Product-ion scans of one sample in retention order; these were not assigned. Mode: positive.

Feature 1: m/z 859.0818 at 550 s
- over 50%: 859.0837, 857.5740
- 15 to 50%: 855.0970, 835.5818, 796.5544, 352.8964, 226.9501, 186.1248, 175.1350, 158.9648

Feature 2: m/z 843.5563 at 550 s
- over 50%: 843.5554
- 15 to 50%: 841.5826
- 4 to 15%: 841.9124, 841.0820, 821.0552, 820.5515
- up to 4%: 841.2385, 821.5587, 226.9502, 87.0435

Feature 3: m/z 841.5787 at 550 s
- over 50%: 841.5793, 820.5543
- 15 to 50%: 821.5530, 821.0553, 226.9495, 87.0454
- 4 to 15%: 798.0616, 792.5334, 362.9241, 158.9663

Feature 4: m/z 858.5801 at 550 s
- over 50%: 858.5814
- 15 to 50%: 226.9520
- 4 to 15%: 855.5779, 854.5813, 842.2546, 284.8135, 244.1605, 184.8913, 175.1308, 158.9645

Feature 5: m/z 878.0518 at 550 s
- over 50%: 874.6066, 874.1036
- 15 to 50%: 875.1067, 873.6058
- 4 to 15%: 875.6028, 844.5742, 844.0565, 843.5571
- up to 4%: 876.1049, 845.0773

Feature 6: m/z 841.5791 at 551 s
- over 50%: 841.5792
- 15 to 50%: 821.5598, 821.0633, 820.5526
- 4 to 15%: 791.5303, 362.9263, 226.9483, 184.8901, 158.9633, 87.0435

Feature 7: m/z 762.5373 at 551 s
- over 50%: 762.5284, 226.9532
- 15 to 50%: 737.5181, 727.4858, 505.3390, 342.2161, 306.2030, 184.8826, 175.1339, 101.0717

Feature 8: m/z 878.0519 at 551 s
- over 50%: 874.6076, 874.1066
- 15 to 50%: 875.1107, 873.6009
- 4 to 15%: 875.6133, 845.0580, 844.0577, 843.5566
- up to 4%: 876.1013, 844.5554

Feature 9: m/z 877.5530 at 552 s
- over 50%: 874.6072, 874.1080, 873.6041
- 15 to 50%: 875.1118
- 4 to 15%: 875.6111, 844.5690, 844.0659, 843.5598
- up to 4%: 845.0629, 226.9523

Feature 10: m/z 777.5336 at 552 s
- over 50%: 777.5408
- 15 to 50%: 226.9518, 216.9208
- 4 to 15%: 775.5585, 754.8554, 371.2108, 336.9193, 200.9505, 184.8881, 157.1219

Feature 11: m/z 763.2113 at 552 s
- over 50%: 763.2037, 737.4977, 563.3856, 496.3252, 447.2970, 389.2506, 380.2444, 226.9523, 216.9232, 99.0805

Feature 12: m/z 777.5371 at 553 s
- over 50%: 777.5321
- 15 to 50%: 226.9512
- 4 to 15%: 775.5685, 775.0566, 774.5662, 774.5302, 774.2114, 773.8495, 773.5415, 158.9607

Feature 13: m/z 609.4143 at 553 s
- over 50%: 609.4136
- 15 to 50%: 226.9499
- 4 to 15%: 606.4155, 596.1423, 590.4193, 588.4021, 461.3401, 389.2453, 200.9533, 117.0930

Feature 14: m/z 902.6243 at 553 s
- over 50%: 902.6285
- 15 to 50%: 874.1044, 873.6103, 226.9502, 158.9626
- 4 to 15%: 900.9429, 900.1699, 899.6186, 899.2663, 588.5444

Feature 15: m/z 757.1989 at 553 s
- over 50%: 754.5251, 737.4997, 641.4456, 583.3932, 554.3690, 496.3338, 467.3162, 267.1748, 226.9521, 216.9274

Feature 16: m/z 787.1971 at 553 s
- over 50%: 785.5173, 764.8641, 764.5256, 764.1895
- 15 to 50%: 765.5358, 765.1937
- 4 to 15%: 784.5543, 783.8823, 763.5087, 226.9486

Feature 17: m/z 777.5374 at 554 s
- over 50%: 777.5404
- 4 to 15%: 775.5692, 775.0585, 226.9541
- up to 4%: 774.5394, 773.8608, 200.9497, 184.8904, 99.0800, 81.0313

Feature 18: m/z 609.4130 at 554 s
- over 50%: 609.4164
- 4 to 15%: 606.3950, 590.0952, 565.8029, 226.9545, 218.9202, 215.1526, 213.1068, 200.9553, 186.1241

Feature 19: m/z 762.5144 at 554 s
- over 50%: 762.5150
- 15 to 50%: 226.9540
- 4 to 15%: 760.5389, 738.5040, 737.4966, 679.4617, 563.3789, 362.9302, 158.9652, 117.0908

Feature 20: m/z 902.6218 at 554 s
- over 50%: 902.6269
- 4 to 15%: 900.6888, 900.1600, 899.6169, 874.6094, 873.6060, 587.5479, 430.9132, 362.9288, 226.9486

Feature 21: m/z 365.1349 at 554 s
- over 50%: 365.1376
- 15 to 50%: 90.9756
- 4 to 15%: 226.9514, 184.8891, 158.9650
- up to 4%: 363.2230, 252.8768, 244.1038, 162.9954, 125.0194

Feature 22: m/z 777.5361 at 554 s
- over 50%: 777.5381
- 4 to 15%: 775.5518, 775.0640, 774.2004, 773.8679, 226.9523
- up to 4%: 775.6263, 609.4346, 157.1228, 99.0788

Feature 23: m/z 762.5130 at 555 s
- over 50%: 762.5139
- 4 to 15%: 760.0383, 740.0219, 739.5097, 679.4603, 467.8038, 447.3017, 325.2173, 306.2107, 226.9499

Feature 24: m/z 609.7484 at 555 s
- over 50%: 609.7482
- 4 to 15%: 579.1397, 429.2962, 267.1793, 200.9692, 117.0933
- up to 4%: 571.4730, 307.3057, 170.0911, 81.0323

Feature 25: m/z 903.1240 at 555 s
- over 50%: 903.1289
- 15 to 50%: 901.6094, 226.9479
- 4 to 15%: 900.6432, 900.1467, 899.6236, 873.6071, 430.9151
- up to 4%: 901.1609, 874.1003

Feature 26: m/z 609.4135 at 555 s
- over 50%: 609.4122
- 4 to 15%: 186.1273
- up to 4%: 604.5444, 590.0835, 588.3909, 244.1672, 226.9482, 202.0290, 200.9568, 117.0942

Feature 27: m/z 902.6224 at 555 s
- over 50%: 902.6248
- 4 to 15%: 900.6382, 900.1450, 899.2826, 430.9113, 362.9277, 226.9500
- up to 4%: 899.6407, 880.2787, 587.5457

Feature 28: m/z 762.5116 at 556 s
- over 50%: 762.5203
- 4 to 15%: 760.5285, 758.5132, 757.1846, 739.5045, 505.3193, 496.3239, 467.8082, 420.8843, 226.9524

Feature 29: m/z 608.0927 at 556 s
- over 50%: 606.4030, 605.4227, 605.3808, 590.2615, 352.9003, 186.1228, 81.0337
- 15 to 50%: 336.9297, 226.9489, 200.9531

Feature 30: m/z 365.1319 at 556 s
- over 50%: 365.1349
- 4 to 15%: 363.2482, 226.9506, 184.8867, 158.9626, 90.9776
- up to 4%: 238.9539, 193.1196, 167.0717, 106.0001

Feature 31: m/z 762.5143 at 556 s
- over 50%: 762.5155
- 4 to 15%: 760.5279, 760.0387, 740.0096, 525.3575, 496.8357, 430.9204, 305.8717, 226.9493, 117.0906

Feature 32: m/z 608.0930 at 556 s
- over 50%: 605.4051, 605.3842, 505.3344, 336.9193, 313.1976, 216.9192, 158.9577, 99.0806, 81.0315
- 15 to 50%: 466.3033

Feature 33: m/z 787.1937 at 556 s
- over 50%: 785.5121, 765.1958, 764.8569, 764.5300, 764.1923
- 15 to 50%: 783.8667, 783.5256, 763.5217, 226.9526
- 4 to 15%: 447.9047

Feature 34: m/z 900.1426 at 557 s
- over 50%: 900.1473, 226.9505
- 15 to 50%: 896.7008, 896.5200, 895.6979, 880.2699, 841.8971, 841.6000, 430.9148, 158.9638

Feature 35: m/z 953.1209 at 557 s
- over 50%: 953.1265
- 15 to 50%: 226.9524, 158.9669
- 4 to 15%: 950.6428, 872.5698, 411.9922, 388.8487, 352.7973, 284.8109, 216.9201

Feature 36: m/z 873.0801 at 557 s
- over 50%: 873.0776
- 4 to 15%: 871.1146, 870.6011, 870.0922, 850.0831, 849.5718, 226.9520, 158.9639
- up to 4%: 710.6589, 362.9330

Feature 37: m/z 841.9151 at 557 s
- over 50%: 841.9163
- 15 to 50%: 226.9497
- 4 to 15%: 839.9268, 839.4515, 822.9210, 821.0712, 764.5178, 764.1965, 554.3633, 362.9271

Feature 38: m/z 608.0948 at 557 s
- over 50%: 606.4288, 605.3947, 605.3547, 604.4758, 447.2894, 302.2096, 200.9532, 186.1205
- 15 to 50%: 380.2415, 81.0338

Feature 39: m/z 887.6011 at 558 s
- over 50%: 887.5985
- 15 to 50%: 226.9530
- 4 to 15%: 869.5724, 754.7244, 362.9260, 302.2119, 252.8734, 200.9522, 158.9665, 90.9740

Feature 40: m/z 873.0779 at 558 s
- over 50%: 873.0793
- 4 to 15%: 871.1118, 870.5934, 870.1100, 850.0804, 849.5714, 430.9137, 226.9494
- up to 4%: 850.5798, 87.0428

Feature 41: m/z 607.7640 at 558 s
- over 50%: 605.4263, 605.3901, 604.4123, 337.1070, 267.1752, 215.1436, 186.1260, 117.0876
- 15 to 50%: 389.2422, 226.9551

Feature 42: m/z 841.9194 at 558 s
- over 50%: 841.9172
- 15 to 50%: 226.9508
- 4 to 15%: 840.2690, 839.6006, 822.0599, 821.5532, 821.0571, 820.5600, 294.9423, 158.9654

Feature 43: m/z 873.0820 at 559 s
- over 50%: 873.0803
- 4 to 15%: 871.1019, 870.6011, 870.1042, 850.0778, 849.5676, 226.9483
- up to 4%: 850.5755, 430.9121, 87.0436

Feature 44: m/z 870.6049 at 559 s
- over 50%: 870.5973, 850.0750, 849.5825, 226.9509
- 15 to 50%: 867.5539, 851.0828, 850.5786, 362.9314, 158.9686, 87.0439

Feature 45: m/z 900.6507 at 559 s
- over 50%: 900.6401, 873.0856, 872.5765, 226.9527
- 15 to 50%: 842.2291, 841.5878, 679.4695, 566.8859, 430.9170, 158.9641

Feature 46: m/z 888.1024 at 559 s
- over 50%: 888.1063
- 15 to 50%: 886.5997, 226.9508, 158.9618
- 4 to 15%: 865.1118, 843.5817, 621.4085, 563.3764, 216.9227, 175.1348

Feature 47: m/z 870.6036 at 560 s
- over 50%: 850.0762, 849.5788, 226.9514, 87.0452
- 15 to 50%: 870.5958, 850.5685, 821.0575, 820.5449
- 4 to 15%: 792.5369, 158.9651

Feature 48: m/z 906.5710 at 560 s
- over 50%: 903.6301, 903.1280, 902.6258
- 15 to 50%: 904.1339
- 4 to 15%: 904.6323, 873.5808, 873.0847, 872.5774
- up to 4%: 902.1125, 874.0935

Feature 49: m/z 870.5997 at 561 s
- over 50%: 870.6069, 850.0763, 849.5729, 226.9516
- 15 to 50%: 851.0825, 850.5845, 430.9161, 362.9294
- 4 to 15%: 566.8942, 158.9662

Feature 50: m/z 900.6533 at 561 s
- over 50%: 900.6507, 872.5709, 226.9526
- 15 to 50%: 879.1030, 873.0917, 842.2527, 621.4252, 362.9309, 175.1306, 81.0320

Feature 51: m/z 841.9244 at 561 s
- over 50%: 841.9158
- 4 to 15%: 821.0477, 764.2023, 641.4269, 389.2574, 362.9202, 227.9540, 226.9521, 216.9238, 87.0443

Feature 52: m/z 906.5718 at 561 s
- over 50%: 903.6276, 903.1269, 902.6252
- 15 to 50%: 904.1280
- 4 to 15%: 904.6299, 873.0836, 872.5710, 226.9510
- up to 4%: 902.1111, 873.5900

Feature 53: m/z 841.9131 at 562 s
- over 50%: 841.9180
- 4 to 15%: 840.2715, 839.9243, 821.0618, 820.5444, 702.8646, 566.8947, 362.9266, 226.9522, 158.9643

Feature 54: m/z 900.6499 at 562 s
- over 50%: 900.6467, 226.9502
- 15 to 50%: 898.9415, 872.5787, 842.2487, 841.5765, 795.5410, 679.4724, 430.9112, 362.9220

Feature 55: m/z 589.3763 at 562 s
- over 50%: 589.3831, 587.5463
- 15 to 50%: 226.9479, 184.8869
- 4 to 15%: 517.9303, 456.8402, 369.3532, 352.8960, 352.7936, 216.9192

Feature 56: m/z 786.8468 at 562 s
- over 50%: 783.8664, 783.5259, 783.1966, 782.8608, 764.8672, 764.5162, 764.1900
- 15 to 50%: 784.5471, 784.2025, 765.2048

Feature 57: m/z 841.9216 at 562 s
- over 50%: 841.9159
- 4 to 15%: 840.2831, 839.9247, 822.2461, 820.5549, 807.0672, 782.8619, 566.8903, 226.9493
- up to 4%: 821.0517

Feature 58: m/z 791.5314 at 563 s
- over 50%: 791.5363, 765.1929, 764.8716
- 15 to 50%: 789.5826, 789.0596, 765.5417, 764.5261, 226.9437, 158.9643, 90.9788

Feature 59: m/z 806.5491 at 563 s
- over 50%: 806.5545, 226.9500
- 15 to 50%: 803.2090, 783.5463, 783.1924, 764.5306, 498.9031, 430.9131, 158.9631
- 4 to 15%: 200.9600

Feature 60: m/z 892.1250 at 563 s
- over 50%: 888.1096, 226.9519
- 15 to 50%: 889.1076, 888.6065, 887.5993, 679.4604, 505.3313, 503.3149, 447.2835, 117.0933

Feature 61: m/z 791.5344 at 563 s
- over 50%: 791.5325
- 15 to 50%: 765.5247, 765.2004, 764.8615, 226.9523
- 4 to 15%: 789.5604, 788.5472, 787.5422, 764.5313, 488.8748

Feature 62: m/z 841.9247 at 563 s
- over 50%: 841.9145
- 15 to 50%: 226.9518
- 4 to 15%: 839.9394, 362.9298, 158.9648, 87.0432
- up to 4%: 821.5528, 821.0557, 472.9148, 216.9251

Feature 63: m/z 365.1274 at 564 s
- over 50%: 226.9520, 158.9677, 90.9764
- 15 to 50%: 363.2450, 184.8891
- 4 to 15%: 363.1588, 289.1454, 252.8697, 227.9473, 182.8899

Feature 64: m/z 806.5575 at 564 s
- over 50%: 806.5532, 226.9521
- 15 to 50%: 764.1965, 498.9018, 430.9113
- 4 to 15%: 802.8897, 802.5367, 782.8578, 362.9272, 226.9280

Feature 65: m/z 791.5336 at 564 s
- over 50%: 791.5341
- 15 to 50%: 764.8670
- 4 to 15%: 789.5540, 789.0606, 787.5511, 765.5244, 765.2028, 764.5225, 226.9522, 184.8893

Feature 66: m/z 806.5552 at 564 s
- over 50%: 806.5505
- 4 to 15%: 804.5719, 802.5519, 783.5195, 783.1829, 498.9034, 430.9155, 362.9277, 226.9460, 158.9619

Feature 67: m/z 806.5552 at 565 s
- over 50%: 806.5549
- 15 to 50%: 226.9498
- 4 to 15%: 804.5700, 802.9080, 784.5223, 783.1929, 782.8522, 764.5363, 430.9072, 158.9635

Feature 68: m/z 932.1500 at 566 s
- over 50%: 932.1412
- 15 to 50%: 930.6227, 903.1193, 902.6134, 901.5964, 226.9530
- 4 to 15%: 929.6589, 902.1000, 362.9243, 158.9652

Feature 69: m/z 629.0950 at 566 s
- over 50%: 629.0946
- 15 to 50%: 226.9517
- 4 to 15%: 627.5593, 294.9376, 158.9673
- up to 4%: 609.7371, 609.4102, 559.2936, 267.1780, 90.9760

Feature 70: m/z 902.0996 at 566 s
- over 50%: 902.0976
- 15 to 50%: 226.9511
- 4 to 15%: 900.2818, 899.6094, 899.2668, 879.1094, 878.5981, 498.9017, 430.9157, 362.9206

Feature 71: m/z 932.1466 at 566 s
- over 50%: 932.1505
- 15 to 50%: 226.9494
- 4 to 15%: 930.6298, 929.6733, 903.1386, 902.6207, 902.0966, 901.5855, 430.9238, 158.9632

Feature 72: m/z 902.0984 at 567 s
- over 50%: 902.1022
- 15 to 50%: 899.6194
- 4 to 15%: 900.1209, 899.1204, 898.9470, 879.5982, 879.1045, 878.5933, 362.9339, 226.9505

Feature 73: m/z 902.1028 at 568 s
- over 50%: 902.1035
- 4 to 15%: 900.1316, 899.6180, 899.1227, 879.0964, 878.6057, 226.9547
- up to 4%: 899.2820, 879.6033, 430.9136

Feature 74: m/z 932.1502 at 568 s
- over 50%: 932.1514
- 15 to 50%: 930.6379
- 4 to 15%: 929.6793, 903.1133, 902.5953, 902.1082, 901.6022, 362.9225, 226.9535
- up to 4%: 158.9648

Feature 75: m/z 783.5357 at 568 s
- over 50%: 783.5318
- 15 to 50%: 764.8644, 764.5295, 764.2040, 226.9481
- 4 to 15%: 781.7154, 781.5373, 765.1838, 158.9701, 90.9783

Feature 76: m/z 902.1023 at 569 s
- over 50%: 902.1021
- 4 to 15%: 900.1179, 899.6215, 899.1236, 879.0895, 878.5990
- up to 4%: 899.2795, 879.6038, 226.9494, 87.0442

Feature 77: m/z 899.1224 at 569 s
- over 50%: 899.1183, 879.5945, 879.0943, 878.5989, 226.9493
- 15 to 50%: 895.7035, 894.7116, 880.1050, 849.5791, 87.0431

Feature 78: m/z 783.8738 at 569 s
- over 50%: 783.8734
- 15 to 50%: 765.1901, 764.8663, 764.5200, 764.1931, 226.9513
- 4 to 15%: 782.2134, 781.5446, 763.5090, 430.9122

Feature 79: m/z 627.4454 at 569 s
- over 50%: 226.9512
- 15 to 50%: 627.4395, 625.3876, 625.3432, 621.4138, 505.3362, 285.8138, 158.9627, 157.1072, 90.9761

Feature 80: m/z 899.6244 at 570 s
- over 50%: 899.6232, 879.0970
- 15 to 50%: 879.5963, 878.5936, 850.0693, 849.5801, 842.2538, 841.9166, 226.9509, 87.0436

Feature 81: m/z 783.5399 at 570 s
- over 50%: 783.5339
- 15 to 50%: 781.5580, 764.5253, 764.2004
- 4 to 15%: 781.8818, 780.5550, 765.1910, 764.8624, 720.6678, 362.9306

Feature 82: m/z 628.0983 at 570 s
- over 50%: 628.0891
- 15 to 50%: 626.4130, 609.0922, 505.3417, 305.8712, 247.8252, 226.9497, 158.9648, 117.0910, 90.9762

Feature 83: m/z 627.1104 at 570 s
- over 50%: 447.2997, 226.9505, 158.9661, 117.0902, 90.9771
- 15 to 50%: 608.7396, 380.2442, 362.9317, 267.1758, 81.0321

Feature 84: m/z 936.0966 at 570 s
- over 50%: 932.6517, 932.1503
- 15 to 50%: 933.1494, 931.6454
- 4 to 15%: 933.6524, 902.6025, 902.0972, 901.6008, 226.9514
- up to 4%: 362.9307

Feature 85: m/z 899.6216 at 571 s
- over 50%: 899.6171, 879.1000, 878.5898
- 15 to 50%: 880.1094, 879.6020, 849.5854, 841.9225, 226.9526, 158.9660, 87.0441

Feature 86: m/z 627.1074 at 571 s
- over 50%: 226.9517
- 15 to 50%: 625.3030, 621.4246, 284.8102, 248.1643, 216.9209, 215.1396, 158.9628, 99.0779, 81.0308

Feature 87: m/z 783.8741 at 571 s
- over 50%: 783.8708, 764.5259
- 15 to 50%: 782.2202, 764.1962
- 4 to 15%: 781.5479, 765.1957, 764.8759, 763.0102, 720.6500, 226.9449

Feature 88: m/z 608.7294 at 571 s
- over 50%: 608.7323
- 15 to 50%: 605.4207, 226.9541
- 4 to 15%: 593.4003, 337.0980, 311.2856, 200.9454, 158.9662, 157.1320, 134.9978

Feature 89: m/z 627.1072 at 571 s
- over 50%: 621.4178, 420.7802, 389.2513, 371.2351, 313.1989, 248.1594, 233.1779, 226.9513
- 15 to 50%: 627.1096, 158.9638

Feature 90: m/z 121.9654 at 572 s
- over 50%: 122.0954, 121.9658
- 4 to 15%: 121.9324, 121.0859

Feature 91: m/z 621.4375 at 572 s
- over 50%: 619.3652
- 15 to 50%: 619.4323, 619.0842, 618.7357, 618.4052, 618.0790, 617.9061, 226.9482, 215.1508, 158.9623

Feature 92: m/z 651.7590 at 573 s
- over 50%: 629.0958, 628.7567, 337.1048
- 15 to 50%: 629.4308, 338.1081
- 4 to 15%: 649.5096, 648.4385, 637.4394, 637.1858, 629.7818

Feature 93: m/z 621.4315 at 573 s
- over 50%: 619.3660, 618.7451
- 15 to 50%: 619.7452, 619.4436, 619.4178, 619.0770, 618.4055, 409.2632, 186.1257, 90.9773

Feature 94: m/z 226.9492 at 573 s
- over 50%: 90.9759
- 15 to 50%: 158.9628
- up to 4%: 226.9493, 184.2153, 144.1014

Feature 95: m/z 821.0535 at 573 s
- over 50%: 821.0507
- 15 to 50%: 819.0742, 818.5837, 798.5611, 798.0468, 764.8489, 226.9524
- 4 to 15%: 765.1892, 420.8776, 216.9206

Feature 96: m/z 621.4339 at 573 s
- over 50%: 619.4262, 619.3657, 618.7394
- 15 to 50%: 619.0771, 618.9134, 617.9058, 409.2682, 380.2498, 216.9229, 117.0890

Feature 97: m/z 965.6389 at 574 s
- over 50%: 932.1449, 931.6459
- 15 to 50%: 933.1432, 932.6427, 362.9253, 337.1006, 226.9489
- 4 to 15%: 961.1619, 931.1221, 430.9185

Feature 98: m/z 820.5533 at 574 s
- over 50%: 820.5570
- 15 to 50%: 764.5102, 226.9490
- 4 to 15%: 817.2529, 816.8862, 798.0562, 797.5419, 447.9028, 430.9133, 158.9610

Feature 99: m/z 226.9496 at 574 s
- over 50%: 90.9768
- 15 to 50%: 158.9643
- up to 4%: 226.9494, 158.9410, 149.0575, 144.1028, 125.1318

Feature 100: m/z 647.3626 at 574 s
- over 50%: 647.3596, 629.0927, 628.7643, 337.1018
- 15 to 50%: 629.4319, 226.9502
- 4 to 15%: 632.3443, 611.3934, 575.0077, 90.9780

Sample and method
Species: Homo sapiens
Mass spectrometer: maXis
Material: feces
Dataset: Danone fermentation study
